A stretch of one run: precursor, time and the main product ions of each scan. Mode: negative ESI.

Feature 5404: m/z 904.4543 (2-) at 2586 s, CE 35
50-100%: 858.3970, 874.4943, 886.1994
20-50%: 443.2833, 478.4032, 679.3558, 784.5612, 797.1511, 841.0059, 856.5883, 860.5812, 887.6085, 1291.6395
5-20%: 476.4929, 787.9127, 816.5849, 868.5291, 1511.6179

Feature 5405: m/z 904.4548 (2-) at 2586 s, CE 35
50-100%: 874.5847
20-50%: 347.1336, 442.4108, 528.6555, 859.6915, 889.5495
5-20%: 371.3238, 429.3861, 659.7211, 660.5449, 673.7216, 727.3497, 842.6805, 860.4119, 886.2812, 888.9467, 1069.5226, 1289.7850

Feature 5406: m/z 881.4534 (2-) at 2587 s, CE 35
50-100%: 866.5771
20-50%: 851.4970, 857.6116
5-20%: 539.3098, 863.5578, 1193.6875, 1205.6312, 1223.6838, 1302.5887, 1320.5442
0-5%: 442.3936, 509.3673, 521.2735, 813.6075, 815.5595, 819.5793, 1224.6477, 1290.5713

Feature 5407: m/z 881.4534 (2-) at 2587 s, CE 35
50-100%: 866.7794
20-50%: 851.7795, 857.8235
5-20%: 539.3169, 863.7805, 1193.5847, 1194.7007, 1205.5994, 1206.7068, 1223.6506, 1224.5208, 1320.6224
0-5%: 442.3027, 521.3034, 522.2869, 813.8591, 872.5734, 1302.5040

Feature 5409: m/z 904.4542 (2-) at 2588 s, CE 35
50-100%: 874.3668, 886.6656
20-50%: 540.7131, 840.1304, 875.3213
5-20%: 376.4714, 443.3230, 492.4521, 509.3647, 518.5391, 522.0943, 557.3498, 678.3919, 817.3266, 887.6205, 888.3578, 1010.0202
0-5%: 296.1255

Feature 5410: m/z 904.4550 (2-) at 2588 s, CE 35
50-100%: 557.3578, 754.1396, 856.6379, 859.5596, 873.2529, 874.3823, 886.1265, 886.8834
20-50%: 442.3035, 493.6186, 522.4865, 691.0198, 803.8994, 880.1354, 887.4938, 958.5596, 1581.4656
5-20%: 714.1428

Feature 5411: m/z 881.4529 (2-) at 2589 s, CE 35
50-100%: 866.7888
20-50%: 539.3182, 851.8174, 857.8198
5-20%: 863.8357, 1193.6526, 1205.6633, 1206.6226, 1223.6063, 1224.5841, 1320.6307
0-5%: 442.3948, 509.3749, 540.3546, 813.9247, 1194.6841, 1291.6395, 1302.7074

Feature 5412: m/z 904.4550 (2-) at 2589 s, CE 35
50-100%: 715.6652, 860.4212, 862.8952, 886.0139, 895.7953, 896.4695, 1627.8069
20-50%: 511.5850, 566.7289, 808.8250, 831.7516, 839.7397, 861.6760, 1290.4001, 1645.6840
5-20%: 755.4164, 852.3239, 1289.6354

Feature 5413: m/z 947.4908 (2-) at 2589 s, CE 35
50-100%: 574.0380, 840.7425, 929.5841
20-50%: 498.5660, 639.4529, 787.1010, 801.6226, 841.6370, 869.4455, 903.5934, 930.6456, 1815.7477
5-20%: 469.1355, 667.6862, 1765.8655, 1770.4622, 1885.6696

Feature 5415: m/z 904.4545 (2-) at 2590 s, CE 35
50-100%: 831.5042, 840.5111, 882.9698, 889.9208, 895.8032
20-50%: 662.4532, 805.6537, 807.7114, 816.5221, 869.0717, 886.4465, 891.1050, 1269.8733, 1309.7289
5-20%: 773.9736, 874.1402, 887.3539, 1308.7111

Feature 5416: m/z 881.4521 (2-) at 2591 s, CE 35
50-100%: 866.8278
20-50%: 539.3439, 851.7798, 857.7980, 867.5449
5-20%: 442.3403, 540.4116, 852.6030, 858.5369, 863.8439, 872.6274, 1193.6328, 1194.6256, 1205.6062, 1206.5817, 1223.6259, 1224.6429, 1321.5615

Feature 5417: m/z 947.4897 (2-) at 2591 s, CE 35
50-100%: 929.5928
20-50%: 785.6514, 832.5970, 881.7363, 930.6944, 1703.6740
5-20%: 602.4327, 841.4343, 855.1854, 1794.8342

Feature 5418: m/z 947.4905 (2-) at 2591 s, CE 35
50-100%: 856.9900, 928.8010, 929.4906
20-50%: 607.3474, 917.4996, 923.9120
5-20%: 798.3406, 829.4593, 873.7630, 875.4218, 1831.9847, 1840.0070, 1874.2576

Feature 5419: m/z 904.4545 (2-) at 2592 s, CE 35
50-100%: 712.9065, 756.1539, 835.7764, 873.6943, 887.5257, 890.9986
20-50%: 550.2422, 691.4240, 757.5762, 785.3994, 808.5303, 815.4526, 840.9426, 841.6504, 876.7691, 886.1885, 931.4727
5-20%: 1070.6794

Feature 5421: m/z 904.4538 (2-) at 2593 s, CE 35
50-100%: 715.0209, 795.9612, 825.1915, 866.2624, 881.5422, 887.4703, 888.9943
20-50%: 540.4873, 755.2387, 756.1347, 797.5533, 807.1616, 816.3895, 860.3358, 876.0065, 886.0617, 895.9947
5-20%: 840.2378

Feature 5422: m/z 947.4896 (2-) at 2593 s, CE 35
50-100%: 274.9014, 860.5901
20-50%: 379.6443, 385.3466, 458.6118, 501.4370, 508.3948, 528.6004, 703.4432, 881.9860, 883.6354, 885.6276, 904.5300, 920.6106, 929.7548, 1130.8975
5-20%: 577.1711, 1670.3479

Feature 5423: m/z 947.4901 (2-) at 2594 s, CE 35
50-100%: 928.1401, 929.7172
20-50%: 596.7868, 702.4361, 859.4073
5-20%: 364.1632, 912.3742, 1025.7936, 1155.7802, 1546.2843

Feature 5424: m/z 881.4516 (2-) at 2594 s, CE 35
50-100%: 866.8128
20-50%: 539.3520, 851.8287, 857.8340, 867.6124
5-20%: 442.4243, 540.4239, 852.6634, 858.6900, 863.7554, 864.5284, 872.8019, 1193.6437, 1194.7051, 1205.5839, 1206.6355, 1223.6426, 1224.6597

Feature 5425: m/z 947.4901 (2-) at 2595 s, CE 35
50-100%: 639.4952, 791.8824, 875.1838, 881.9716, 894.0775, 903.5195, 1764.7323
20-50%: 594.7563, 666.5881, 789.7376, 842.7886, 886.4243, 912.6971
5-20%: 351.1525, 818.5125, 860.5995, 1106.5801, 1536.9874

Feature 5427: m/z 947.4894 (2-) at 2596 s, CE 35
50-100%: 929.5108
20-50%: 456.3754, 703.3580, 899.8687
5-20%: 541.1486, 928.8011, 1776.8562, 1822.3971

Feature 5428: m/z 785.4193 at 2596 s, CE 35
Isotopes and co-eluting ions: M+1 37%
50-100%: 755.4987
5-20%: 485.3071, 511.4013, 541.4620, 767.4750
0-5%: 241.1424, 298.1238, 316.2786, 468.3565, 486.4442, 523.4277, 737.5021, 738.5598, 768.5787

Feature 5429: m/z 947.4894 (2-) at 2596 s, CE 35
50-100%: 860.2141, 882.0810, 930.5178, 1764.5862
20-50%: 639.5095, 703.4918, 785.4423, 833.8170, 845.6165, 866.0496, 901.8874, 903.0461, 904.4321, 926.4071
5-20%: 446.1962, 841.3912, 1753.7122, 1856.4708

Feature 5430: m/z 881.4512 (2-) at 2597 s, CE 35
50-100%: 866.8070
20-50%: 539.3248, 851.8162, 857.8043, 867.5652
5-20%: 442.3447, 540.3339, 852.5811, 858.5781, 864.1782, 872.7158, 1193.6536, 1194.6630, 1205.5796, 1206.6023, 1223.5944, 1224.6361, 1302.5919

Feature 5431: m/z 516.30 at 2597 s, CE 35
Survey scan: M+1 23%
50-100%: 486.3607
5-20%: 456.4427, 468.4150, 498.3068
0-5%: 217.0252, 315.2035, 316.3183, 355.3125, 367.2068, 424.3220

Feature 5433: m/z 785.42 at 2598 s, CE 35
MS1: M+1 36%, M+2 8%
50-100%: 755.5043
5-20%: 485.3499, 511.3871, 541.3941, 767.4534
0-5%: 241.2141, 298.2307, 316.3476, 467.7475, 468.4680, 486.3940, 523.3574, 737.5154, 768.5352

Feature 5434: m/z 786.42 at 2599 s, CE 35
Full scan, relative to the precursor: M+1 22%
50-100%: 755.5115, 756.4693
20-50%: 541.4199
5-20%: 485.3352, 486.3273, 511.3836, 542.4535, 767.4427, 768.4513
0-5%: 241.1505, 298.2376, 316.2793, 468.4652, 512.4644, 523.4207, 737.5891, 738.5143, 739.5552

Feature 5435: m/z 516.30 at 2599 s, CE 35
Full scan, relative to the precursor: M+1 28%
50-100%: 486.3474
5-20%: 456.4291, 468.4287, 498.3287
0-5%: 316.0746, 325.3747, 355.3460, 367.1757, 424.4384

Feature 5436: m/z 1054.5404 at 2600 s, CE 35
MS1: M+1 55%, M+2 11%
50-100%: 1036.5088
20-50%: 669.5016, 1037.6049
5-20%: 512.3029, 651.3440, 707.4135, 841.5742, 1006.5138, 1018.6067, 1024.5430
0-5%: 494.3228, 558.3765, 639.4391, 812.5146, 905.6554, 940.5328, 1019.6315, 1020.7362

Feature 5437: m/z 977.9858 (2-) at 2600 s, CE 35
50-100%: 960.4929
20-50%: 934.3160
5-20%: 339.1806, 436.0565, 454.3604, 583.3089, 659.7275, 775.4077, 802.7512, 863.5333, 880.5395, 961.5388, 1763.8417, 1880.1324
0-5%: 697.7830, 885.5360, 948.5361, 1898.9838

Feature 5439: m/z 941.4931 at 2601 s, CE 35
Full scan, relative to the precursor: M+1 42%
50-100%: 923.5148
5-20%: 468.3128, 906.5782, 924.5560
0-5%: 339.3344, 340.3286, 454.3757, 486.4608, 566.4413, 582.4078, 583.3405, 600.4366, 679.5915, 697.3953, 792.2497, 810.5280, 812.4630, 905.5331

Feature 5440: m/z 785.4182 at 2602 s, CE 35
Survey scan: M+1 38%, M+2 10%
50-100%: 755.5047
5-20%: 485.3096, 511.3690, 541.4547, 767.4786
0-5%: 241.1704, 298.2520, 316.2278, 468.2931, 486.4200, 737.5264, 738.5692, 768.5384

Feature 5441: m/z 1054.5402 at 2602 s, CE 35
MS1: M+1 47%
50-100%: 1036.5211
20-50%: 669.5040, 1037.5398
5-20%: 512.4216, 651.4041, 707.4604, 841.5123, 1018.4902, 1019.5586, 1024.5491
0-5%: 328.2113, 639.5383, 744.6245, 854.5386, 861.3588, 940.6133, 992.6243, 1006.5463

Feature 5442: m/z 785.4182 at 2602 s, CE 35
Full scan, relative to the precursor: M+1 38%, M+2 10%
50-100%: 755.5433, 756.5814
20-50%: 541.3703
5-20%: 485.3216, 486.4384, 511.4154, 542.4033, 767.4783, 768.4466
0-5%: 241.1924, 298.2691, 316.2651, 468.3781, 487.2676, 512.3870, 737.5690, 738.5459, 769.4024

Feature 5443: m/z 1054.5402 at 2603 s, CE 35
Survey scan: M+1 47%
50-100%: 1036.4915, 1037.5503
20-50%: 669.4207, 1038.5013
5-20%: 651.6550, 652.4572, 670.5458, 707.3642, 708.4052, 841.5023, 1007.7151, 1019.6344, 1020.4723, 1024.9387, 1025.6337
0-5%: 640.5963, 812.5762, 842.5516

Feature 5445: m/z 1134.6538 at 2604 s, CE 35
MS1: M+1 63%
50-100%: 730.4910
20-50%: 758.4773
5-20%: 354.3421, 503.4261, 517.3569, 613.4988, 843.5425
0-5%: 392.4262, 520.4290, 630.4703, 633.3623, 652.4766, 740.4993, 741.4940, 876.5583, 921.4955, 1116.5906, 1117.7938

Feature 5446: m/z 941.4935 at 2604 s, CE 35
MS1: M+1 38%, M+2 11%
50-100%: 923.4758
5-20%: 468.3116, 906.4891, 924.5439
0-5%: 339.2668, 340.2749, 454.3744, 486.4330, 582.3626, 600.4396, 697.4980, 713.5204, 766.4627, 792.5724, 809.3298, 810.5127, 812.5009, 905.4753

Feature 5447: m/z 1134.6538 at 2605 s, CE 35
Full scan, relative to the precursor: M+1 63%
50-100%: 730.5067
20-50%: 731.4978, 758.5281
5-20%: 354.3364, 503.3229, 517.3423, 520.4230, 613.4470, 630.5278, 759.5663, 843.5531
0-5%: 355.3319, 392.3191, 741.4745, 921.5406, 959.6030, 1116.6929, 1117.6741

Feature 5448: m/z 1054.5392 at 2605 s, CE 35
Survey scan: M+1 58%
50-100%: 1036.5078
20-50%: 669.4050, 1037.4932
5-20%: 651.3969, 707.4592, 841.4705, 1018.4839, 1019.4896, 1024.5209
0-5%: 328.1636, 512.3449, 556.4011, 558.4911, 663.4124, 812.2163, 861.4073, 940.5823, 1006.6497

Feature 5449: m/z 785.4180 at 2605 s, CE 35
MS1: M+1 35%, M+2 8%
50-100%: 755.5308, 756.4504
20-50%: 541.4056
5-20%: 485.3325, 486.3909, 511.3519, 542.4413, 767.4577, 768.4742
0-5%: 241.0965, 298.2014, 316.2498, 468.4619, 512.5099, 639.2712, 738.4352, 769.4444

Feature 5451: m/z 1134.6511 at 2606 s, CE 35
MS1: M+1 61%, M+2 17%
50-100%: 730.4771
20-50%: 758.4771
5-20%: 354.2297, 503.3378, 517.4209, 520.4296, 843.6173
0-5%: 392.2643, 420.4904, 613.4620, 630.5249, 633.3346, 652.5596, 740.5948, 741.4869, 921.5297, 959.6138, 1116.4098

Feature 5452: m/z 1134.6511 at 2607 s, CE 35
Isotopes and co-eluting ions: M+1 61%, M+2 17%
50-100%: 730.5113
20-50%: 731.4995, 758.4709
5-20%: 354.2821, 503.4378, 517.3877, 759.4926, 843.5664
0-5%: 355.2862, 520.3951, 613.5494, 630.5348, 740.5135, 741.5677, 921.4840, 922.5720, 1116.7461, 1117.5952

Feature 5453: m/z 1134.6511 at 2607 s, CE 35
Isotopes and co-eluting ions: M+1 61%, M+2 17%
50-100%: 730.4794, 731.5427
20-50%: 732.5417, 758.4744, 759.5074
5-20%: 354.2693, 355.4201, 503.3709, 518.3961, 760.5894, 844.6277
0-5%: 504.4231, 517.4453, 520.4108, 614.5326, 630.5132, 631.4482, 922.4799

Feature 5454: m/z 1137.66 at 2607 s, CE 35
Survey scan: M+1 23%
50-100%: 731.5073, 732.4836, 760.5320
20-50%: 730.5157, 759.5106
5-20%: 354.3059, 355.3711, 504.3920, 517.4028, 518.4050, 521.4193, 615.5136, 733.5346, 742.5177, 758.5087, 761.4695, 845.5319, 961.6251

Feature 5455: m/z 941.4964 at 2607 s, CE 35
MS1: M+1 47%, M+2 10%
50-100%: 923.5434
5-20%: 468.3769, 600.4027, 906.4980, 924.6091
0-5%: 323.3513, 339.3699, 340.3134, 454.2743, 486.3385, 582.5551, 583.2412, 679.4636, 697.5875, 809.4409, 810.5197, 812.6274, 905.4905

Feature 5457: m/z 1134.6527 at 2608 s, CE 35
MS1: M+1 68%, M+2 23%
50-100%: 730.5063, 758.4936
5-20%: 354.3187, 503.4414, 517.4423, 520.2948, 843.6506
0-5%: 392.2983, 599.2908, 613.4984, 630.4689, 652.5055, 740.5099, 741.4557, 921.5038, 959.5686, 1003.4050, 1116.7594

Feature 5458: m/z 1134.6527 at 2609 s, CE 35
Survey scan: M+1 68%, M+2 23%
50-100%: 730.5150
20-50%: 731.5270, 758.4919
5-20%: 354.3501, 503.3103, 517.4318, 520.4312, 613.4395, 630.5087, 759.5049, 843.6173
0-5%: 518.4652, 741.4757, 844.6989, 876.5839, 921.5936, 922.5659, 1116.6345

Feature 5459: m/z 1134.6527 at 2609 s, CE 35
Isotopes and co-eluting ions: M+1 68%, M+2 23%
50-100%: 730.5341, 731.5001, 759.5142
20-50%: 732.5507, 758.4720
5-20%: 354.3035, 355.4057, 503.4250, 504.4498, 518.4216, 613.4490, 614.4601, 631.5773, 760.5417, 844.5936
0-5%: 520.5047, 521.4570, 1118.6023

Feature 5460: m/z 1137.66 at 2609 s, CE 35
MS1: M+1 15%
50-100%: 731.5469, 732.4913, 760.5190
20-50%: 730.6249, 759.4735
5-20%: 354.2575, 355.3420, 503.3746, 504.4072, 505.3974, 518.4056, 519.4305, 614.5872, 733.4401, 758.4815, 761.5793, 845.6390, 923.5657

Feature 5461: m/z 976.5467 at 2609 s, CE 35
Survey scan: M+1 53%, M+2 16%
50-100%: 534.3876, 776.4582, 946.5429
20-50%: 551.4958, 958.5498, 959.4892
5-20%: 324.2756, 411.2296, 441.4987, 517.3709, 662.4197
0-5%: 423.4421, 437.3390, 651.5634, 679.5192, 777.5817, 929.6128, 941.5835

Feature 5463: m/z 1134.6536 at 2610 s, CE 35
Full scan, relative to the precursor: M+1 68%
50-100%: 730.5319, 731.5115
20-50%: 758.6224, 759.5459
5-20%: 354.2354, 355.2635, 503.3831, 504.4855, 517.3636, 518.4015, 614.5549, 631.5740, 732.5750, 760.5054, 844.6292
0-5%: 520.4085, 521.5041, 613.5173

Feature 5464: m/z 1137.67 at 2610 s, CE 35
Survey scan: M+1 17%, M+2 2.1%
50-100%: 731.5198, 732.5067, 760.5466
20-50%: 730.4875, 759.4628
5-20%: 354.2238, 355.3610, 503.4402, 504.4221, 518.3808, 520.3906, 521.4160, 614.5035, 733.6100, 758.4210, 845.5311
0-5%: 923.6315, 1119.7020

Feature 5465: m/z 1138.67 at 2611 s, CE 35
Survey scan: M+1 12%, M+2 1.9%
50-100%: 731.5192, 732.4730, 733.5212
20-50%: 730.6743, 759.4922, 760.4818, 761.5217
5-20%: 354.2567, 355.3510, 504.4454, 505.3415, 519.4321, 521.4474, 631.6174, 734.4884, 758.4243, 845.5508, 846.5587

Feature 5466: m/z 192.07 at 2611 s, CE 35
50-100%: 73.8602

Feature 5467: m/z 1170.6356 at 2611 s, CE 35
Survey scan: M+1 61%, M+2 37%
50-100%: 1152.5598
20-50%: 538.3408, 748.1752, 766.5359, 1011.4108, 1125.5320, 1126.5438
5-20%: 337.9258, 452.4510, 556.5116, 669.3497, 694.0113, 794.4958, 1109.0411

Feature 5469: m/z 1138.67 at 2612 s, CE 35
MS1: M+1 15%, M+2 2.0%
50-100%: 731.5433, 732.4802, 733.5143, 760.5482
20-50%: 759.5899, 761.5427
5-20%: 354.2387, 355.2574, 504.3127, 505.4242, 518.4719, 519.4595, 520.4175, 730.5583, 734.4668, 758.5535, 762.5524, 924.7036

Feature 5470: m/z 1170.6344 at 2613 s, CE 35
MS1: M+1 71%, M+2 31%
50-100%: 556.3634, 766.5178, 1152.6071
20-50%: 432.1964, 652.3425, 814.4993
5-20%: 553.5332, 613.6872, 740.4990, 794.6810, 957.6522, 1011.4027, 1153.9863

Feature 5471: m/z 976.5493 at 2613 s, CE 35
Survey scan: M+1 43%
50-100%: 534.3893, 776.5092, 946.6044
20-50%: 517.2888, 551.4905, 958.5612, 959.4958
5-20%: 324.3320, 411.3521, 441.3060, 662.5453
0-5%: 437.3185, 651.3127, 679.5034, 759.5142, 889.7122, 929.5685, 941.6205

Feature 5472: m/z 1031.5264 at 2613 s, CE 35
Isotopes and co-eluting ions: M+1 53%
50-100%: 967.5574
20-50%: 1001.5967
5-20%: 731.4946, 937.6382, 1013.5719
0-5%: 608.5319, 638.4207, 667.4277, 714.4244, 732.4619, 785.4983, 940.6259, 949.6138, 1014.5973, 1016.4152

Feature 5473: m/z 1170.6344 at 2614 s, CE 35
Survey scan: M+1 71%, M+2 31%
50-100%: 765.3886, 766.1234, 1035.5845, 1064.6903
20-50%: 556.4279, 1153.5604
5-20%: 557.2063, 795.5910, 1001.3656, 1141.6250

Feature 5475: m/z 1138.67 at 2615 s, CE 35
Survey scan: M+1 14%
50-100%: 731.5552, 732.4753, 733.5157
20-50%: 759.5240, 760.5116, 761.5189
5-20%: 354.2770, 355.3696, 356.3226, 504.3856, 519.4622, 730.6575, 734.5019, 758.4607, 762.3864, 845.5515, 846.5768, 924.7592

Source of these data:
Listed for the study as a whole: food metagenome, blank sample
Acquired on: LTQ-FT (Thermo Fisher Scientific)
This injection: food: Yogurt; organism: food metagenome
Project: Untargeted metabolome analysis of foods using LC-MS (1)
